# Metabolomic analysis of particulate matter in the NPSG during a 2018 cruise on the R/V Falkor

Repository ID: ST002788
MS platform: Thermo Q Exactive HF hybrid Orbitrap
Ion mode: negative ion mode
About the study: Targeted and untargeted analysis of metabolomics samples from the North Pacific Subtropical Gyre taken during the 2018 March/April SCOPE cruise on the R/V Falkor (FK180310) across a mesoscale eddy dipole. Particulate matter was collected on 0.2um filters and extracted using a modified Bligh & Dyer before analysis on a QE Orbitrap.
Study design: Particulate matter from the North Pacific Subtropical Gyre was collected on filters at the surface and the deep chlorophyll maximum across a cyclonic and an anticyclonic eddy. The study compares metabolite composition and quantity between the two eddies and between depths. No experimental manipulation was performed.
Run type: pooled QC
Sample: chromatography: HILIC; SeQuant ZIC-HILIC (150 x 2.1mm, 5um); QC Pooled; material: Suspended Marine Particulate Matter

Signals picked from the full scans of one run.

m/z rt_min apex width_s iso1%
72.008 0.10 6.6e5 5 -
359.892 0.10 4.6e5 6 -
211.062 0.10 3.8e5 3 -
60.982 0.13 6.1e5 4 -
85.028 0.13 5.5e5 5 -
89.023 0.13 1.5e5 6 -
71.013 0.13 1.3e5 5 -
355.873 0.15 6.2e5 4 -
61.027 0.15 3.5e5 15 -
73.028 0.16 3.3e5 82 -
80.964 0.16 3.3e5 21 -
227.411 0.16 2.8e5 9 -
562.799 0.16 2.4e5 35 -
113.060 0.16 1.8e5 10 -
296.918 0.16 1.4e5 13 -
163.062 0.18 4.9e5 9 -
269.928 0.18 2.3e5 11 -
123.901 0.19 2.3e5 15 -
227.128 0.19 2.0e5 7 -
60.956 0.21 3.3e5 8 -
118.941 0.21 1.7e5 18 -
375.869 0.22 3.7e5 20 -
217.108 0.22 2.1e5 16 -
117.091 0.22 1.6e5 13 -
134.972 0.24 2.8e5 28 -
640.781 0.24 2.0e5 15 -
60.957 0.25 3.2e5 24 -
587.798 0.25 2.3e5 5 -
673.766 0.25 2.3e5 14 -
167.960 0.25 1.8e5 20 -
102.989 0.25 1.1e5 16 -
310.878 0.27 7.0e5 45 -
350.870 0.27 6.7e5 38 -
134.035 0.27 6.6e5 4 -
204.913 0.27 6.6e5 53 -
171.067 0.27 5.9e5 5 -
118.040 0.27 5.3e5 5 -
98.024 0.27 3.1e5 8 -
628.771 0.27 2.8e5 30 -
61.036 0.27 2.6e5 24 -
417.860 0.27 2.4e5 10 -
101.023 0.27 1.7e5 34 -
114.935 0.28 4.9e5 13 -
522.807 0.28 3.0e5 23 -
229.144 0.28 1.5e5 5 -
227.406 0.30 2.4e5 8 -
378.874 0.30 2.2e5 72 -
129.018 0.30 1.8e5 14 -
686.777 0.30 1.6e5 9 -
410.368 0.30 1.4e5 11 -
134.894 0.30 1.4e5 11 -
115.039 0.30 1.3e5 5 -
305.082 0.30 1.3e5 9 -
456.835 0.31 4.6e5 24 -
356.904 0.31 4.0e5 19 -
826.730 0.33 1.4e5 15 -
420.864 0.34 1.8e5 11 -
84.008 0.34 1.6e5 10 -
726.749 0.34 1.5e5 11 -
270.929 0.34 1.3e5 4 -
207.953 0.34 9.4e4 8 -
283.907 0.36 3.1e5 27 -
580.313 0.36 2.5e5 13 -
138.940 0.36 2.0e5 35 -
74.024 0.36 1.5e5 26 -
114.935 0.37 5.4e5 24 -
103.039 0.37 1.9e5 18 -
60.974 0.37 1.8e5 18 -
864.719 0.37 1.4e5 14 -
772.744 0.37 1.2e5 9 -
311.168 0.37 1.1e5 10 -
227.402 0.39 2.6e5 12 -
384.876 0.39 2.2e5 26 -
567.802 0.39 2.0e5 16 -
286.923 0.39 2.0e5 63 -
524.830 0.39 1.8e5 14 -
199.097 0.39 1.6e5 9 -
124.001 0.40 3.6e5 27 -
580.814 0.40 1.3e5 9 -
335.172 0.40 1.0e5 10 -
85.998 0.42 1.6e5 11 -
96.056 0.42 1.4e5 5 -
442.851 0.43 1.6e5 14 -
293.176 0.43 1.6e5 9 -
78.918 0.43 1.4e5 11 -
162.067 0.45 2.4e5 17 -
548.818 0.45 2.0e5 23 -
97.039 0.45 1.4e5 7 -
182.931 0.45 1.1e5 7 -
60.870 0.46 6.2e5 7 -
620.784 0.46 1.6e5 12 -
124.998 0.48 1.5e5 13 -
185.975 0.49 3.1e5 35 -
178.933 0.49 2.0e5 35 -
524.830 0.49 1.7e5 22 -
61.004 0.49 1.6e5 8 -
121.028 0.49 1.6e5 25 -
227.129 0.49 1.4e5 12 -
180.925 0.49 1.3e5 17 -
840.699 0.49 1.1e5 6 -
719.263 0.51 1.2e5 8 -
454.353 0.51 1.1e5 7 -
111.019 0.52 1.4e5 10 -
89.023 0.52 1.2e5 11 -
124.971 0.54 1.8e5 13 -
286.891 0.54 1.5e5 8 -
111.044 0.54 1.1e5 5 -
120.056 0.55 5.7e5 4 -
133.051 0.55 2.9e5 15 -
198.078 0.55 2.3e5 13 -
90.009 0.55 2.1e5 7 -
187.062 0.55 2.0e5 14 -
84.008 0.55 1.1e5 6 -
213.073 0.55 1.1e5 11 -
61.114 0.57 6.8e5 17 -
60.870 0.57 6.5e5 8 -
227.396 0.58 2.3e5 19 -
568.813 0.58 2.0e5 8 -
128.034 0.58 1.4e5 12 -
83.049 0.58 1.2e5 12 -
442.866 0.60 2.6e5 8 -
227.092 0.60 1.1e5 7 -
60.975 0.62 2.0e5 10 -
61.027 0.63 3.1e5 44 -
215.165 0.63 1.2e5 16 -
719.765 0.65 1.7e5 17 -
614.802 0.68 1.5e5 6 -
80.916 0.71 1.5e5 8 -
92.024 0.72 6.7e5 4 -
82.029 0.72 5.3e5 6 -
150.066 0.72 3.9e5 6 -
163.062 0.72 3.4e5 6 -
110.035 0.72 3.0e5 13 -
122.035 0.72 2.6e5 6 -
125.035 0.72 1.8e5 9 -
189.077 0.72 1.5e5 26 -
99.019 0.72 1.5e5 13 -
157.015 0.72 1.1e5 11 -
60.870 0.74 6.0e5 14 -
85.998 0.74 1.7e5 29 -
101.034 0.74 1.3e5 14 -
111.019 0.74 1.1e5 4 -
114.935 0.75 4.7e5 6 -
303.903 0.77 4.7e5 22 -
305.124 0.77 1.2e5 6 -
760.749 0.77 1.1e5 6 -
168.004 0.77 8.3e4 8 -
123.901 0.78 1.3e5 27 -
222.915 0.80 1.1e5 9 -
103.027 0.80 9.9e4 14 -
157.086 0.81 1.2e5 9 -
75.008 0.83 1.8e5 49 -
213.073 0.84 1.4e5 7 -
117.055 0.84 1.2e5 13 -
80.964 0.86 3.2e5 20 -
119.034 0.86 1.2e5 22 -
163.062 0.88 1.7e5 9 -
124.971 0.88 1.6e5 4 -
246.898 0.88 1.0e5 9 -
128.034 0.89 1.3e5 22 -
114.935 0.91 4.4e5 8 -
293.176 0.91 1.5e5 19 -
227.386 0.92 2.1e5 14 -
375.203 0.92 1.5e5 30 -
82.029 0.94 3.3e5 14 -
95.024 0.94 1.7e5 14 -
229.144 0.94 1.4e5 23 -
78.918 0.94 1.4e5 30 -
101.023 0.94 1.4e5 21 -
206.937 0.94 8.7e4 5 -
137.035 0.94 8.7e4 6 -
111.055 0.95 1.9e5 8 -
60.975 0.95 1.4e5 7 -
125.035 0.95 1.4e5 10 -
169.086 0.95 1.4e5 9 -
99.019 0.95 1.2e5 5 -
147.066 0.95 1.1e5 9 -
178.933 0.95 9.8e4 9 -
275.150 0.97 1.4e5 16 -
61.002 0.98 4.1e5 10 -
384.876 0.98 1.3e5 20 -
257.140 0.99 1.3e5 31 -
114.935 1.01 5.1e5 9 -
227.202 1.01 1.1e5 12 -
442.853 1.03 1.5e5 12 -
89.023 1.03 1.0e5 20 -
60.870 1.04 5.8e5 7 -
61.036 1.04 1.9e5 12 -
111.019 1.04 1.4e5 24 -
222.915 1.04 1.1e5 9 -
131.035 1.06 4.4e5 4 -
157.086 1.06 1.3e5 14 -
331.177 1.07 1.1e5 11 -
307.140 1.09 1.1e5 9 -
243.087 1.09 9.9e4 10 -
205.159 1.09 9.7e4 11 -
124.998 1.10 1.2e5 13 -
261.135 1.10 1.0e5 6 -
95.979 1.12 4.5e5 434 -
186.078 1.12 2.0e5 29 -
